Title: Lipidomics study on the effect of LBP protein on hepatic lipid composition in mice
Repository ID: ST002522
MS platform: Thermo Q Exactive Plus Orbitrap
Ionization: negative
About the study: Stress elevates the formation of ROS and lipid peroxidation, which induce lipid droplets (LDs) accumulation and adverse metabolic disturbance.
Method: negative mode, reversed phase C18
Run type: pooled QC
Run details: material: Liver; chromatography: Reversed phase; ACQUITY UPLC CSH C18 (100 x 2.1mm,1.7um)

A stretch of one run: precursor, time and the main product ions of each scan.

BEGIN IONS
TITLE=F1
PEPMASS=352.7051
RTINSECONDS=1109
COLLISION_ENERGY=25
126.9031 74
146.9367 4
352.7047 100
END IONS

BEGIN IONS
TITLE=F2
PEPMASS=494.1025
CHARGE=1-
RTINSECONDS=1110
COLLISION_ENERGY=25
220.8515 10
222.8478 17
364.3230 4
385.6508 4
456.1304 41
458.1266 100
494.1024 72
END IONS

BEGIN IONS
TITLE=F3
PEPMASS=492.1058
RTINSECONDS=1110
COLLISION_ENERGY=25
220.8515 23
456.1293 100
492.1063 42
END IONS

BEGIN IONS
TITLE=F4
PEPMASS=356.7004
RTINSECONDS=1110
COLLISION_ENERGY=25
126.9031 78
144.8789 5
231.9588 4
310.9024 12
356.7003 100
END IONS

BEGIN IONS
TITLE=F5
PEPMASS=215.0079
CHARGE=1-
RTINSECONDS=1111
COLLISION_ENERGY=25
214.9582 1
215.0078 100
END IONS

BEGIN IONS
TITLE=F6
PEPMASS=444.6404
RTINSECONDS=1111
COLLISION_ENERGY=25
113.0226 5
126.9032 100
END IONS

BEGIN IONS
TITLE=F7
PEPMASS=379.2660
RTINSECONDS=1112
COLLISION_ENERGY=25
90.0971 14
110.9188 16
120.9084 15
174.9536 100
227.2692 47
252.7749 35
327.4057 16
END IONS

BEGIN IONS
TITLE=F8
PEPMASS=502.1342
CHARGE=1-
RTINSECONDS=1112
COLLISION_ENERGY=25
95.0730 10
98.9336 10
98.9973 9
144.8807 10
150.9822 10
173.9201 9
197.1954 10
220.8509 31
228.7990 18
289.7716 9
456.1301 100
END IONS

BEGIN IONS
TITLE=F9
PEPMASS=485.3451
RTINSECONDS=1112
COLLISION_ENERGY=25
111.0799 83
144.8773 16
173.0795 40
200.8570 15
203.9757 16
229.1061 42
241.9152 13
247.1169 61
255.2314 100
485.3440 39
END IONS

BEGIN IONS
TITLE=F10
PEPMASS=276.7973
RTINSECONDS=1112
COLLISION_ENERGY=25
126.9031 37
276.7971 100
END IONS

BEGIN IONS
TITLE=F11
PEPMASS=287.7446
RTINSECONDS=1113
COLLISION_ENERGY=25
160.8402 100
287.7446 5
END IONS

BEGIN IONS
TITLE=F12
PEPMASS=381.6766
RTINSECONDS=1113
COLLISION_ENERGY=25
126.9030 20
227.2508 6
254.7728 100
381.6770 5
END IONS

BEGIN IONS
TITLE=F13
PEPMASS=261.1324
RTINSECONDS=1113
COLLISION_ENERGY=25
125.0954 27
126.9032 100
187.0957 65
222.8403 5
261.1331 36
END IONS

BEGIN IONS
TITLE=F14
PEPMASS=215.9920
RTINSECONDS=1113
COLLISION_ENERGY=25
125.8714 4
144.0072 3
157.8612 4
215.9913 100
END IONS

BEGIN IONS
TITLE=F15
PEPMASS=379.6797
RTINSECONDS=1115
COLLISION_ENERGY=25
126.9036 6
252.7756 100
379.6804 5
END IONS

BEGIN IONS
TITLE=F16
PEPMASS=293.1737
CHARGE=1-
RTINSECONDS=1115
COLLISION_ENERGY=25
126.9033 7
220.1452 15
221.1530 72
236.1035 100
293.1758 53
END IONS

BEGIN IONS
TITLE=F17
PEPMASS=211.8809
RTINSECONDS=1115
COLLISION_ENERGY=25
126.9031 100
211.8808 23
END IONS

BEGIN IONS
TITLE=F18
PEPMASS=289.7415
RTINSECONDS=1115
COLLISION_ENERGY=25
162.8372 100
177.9107 7
289.7409 5
END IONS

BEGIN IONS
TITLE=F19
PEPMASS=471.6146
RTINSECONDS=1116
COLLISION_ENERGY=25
97.0641 18
113.0227 5
126.9038 5
159.0645 6
233.1012 8
255.2304 13
344.7110 100
END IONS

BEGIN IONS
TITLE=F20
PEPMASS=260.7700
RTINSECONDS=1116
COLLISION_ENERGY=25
125.0953 10
126.9031 100
187.0958 25
260.7697 72
END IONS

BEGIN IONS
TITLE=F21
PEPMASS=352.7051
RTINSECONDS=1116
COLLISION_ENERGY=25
126.9031 62
146.9366 8
190.9260 3
218.8658 4
352.7049 100
END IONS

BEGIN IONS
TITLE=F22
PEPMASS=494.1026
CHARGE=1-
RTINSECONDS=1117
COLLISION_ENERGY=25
168.0203 4
220.8518 10
221.9005 4
222.8495 19
295.7881 4
384.0290 5
456.1313 39
458.1265 100
494.1034 63
END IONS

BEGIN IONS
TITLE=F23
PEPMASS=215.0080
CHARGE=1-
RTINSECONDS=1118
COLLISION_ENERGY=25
214.9589 1
215.0078 100
215.0469 1
215.0563 1
215.1268 1
END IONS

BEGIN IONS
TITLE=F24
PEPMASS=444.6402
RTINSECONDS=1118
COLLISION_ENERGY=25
77.2768 2
78.6587 2
110.9219 3
118.4010 2
126.2055 2
126.9030 40
172.2587 2
227.3509 4
301.5538 3
444.6401 100
END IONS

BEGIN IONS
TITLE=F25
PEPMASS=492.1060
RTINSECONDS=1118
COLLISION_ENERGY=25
220.8515 23
456.1290 100
492.1060 43
END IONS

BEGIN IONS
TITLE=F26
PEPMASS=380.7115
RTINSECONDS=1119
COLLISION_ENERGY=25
126.9031 100
380.7112 66
END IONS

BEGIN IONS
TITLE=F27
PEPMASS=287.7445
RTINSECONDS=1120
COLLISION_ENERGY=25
160.8402 100
287.7451 5
END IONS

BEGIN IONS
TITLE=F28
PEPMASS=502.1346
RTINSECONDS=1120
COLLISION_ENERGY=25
83.0088 7
101.9078 7
220.8510 28
456.1295 100
END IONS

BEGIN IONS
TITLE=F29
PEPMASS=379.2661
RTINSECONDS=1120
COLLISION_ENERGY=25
174.9540 100
184.8626 27
215.1684 17
252.7757 63
END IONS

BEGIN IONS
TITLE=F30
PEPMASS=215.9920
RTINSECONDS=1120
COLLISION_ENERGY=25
125.8713 5
144.0072 2
157.8612 5
215.9915 100
END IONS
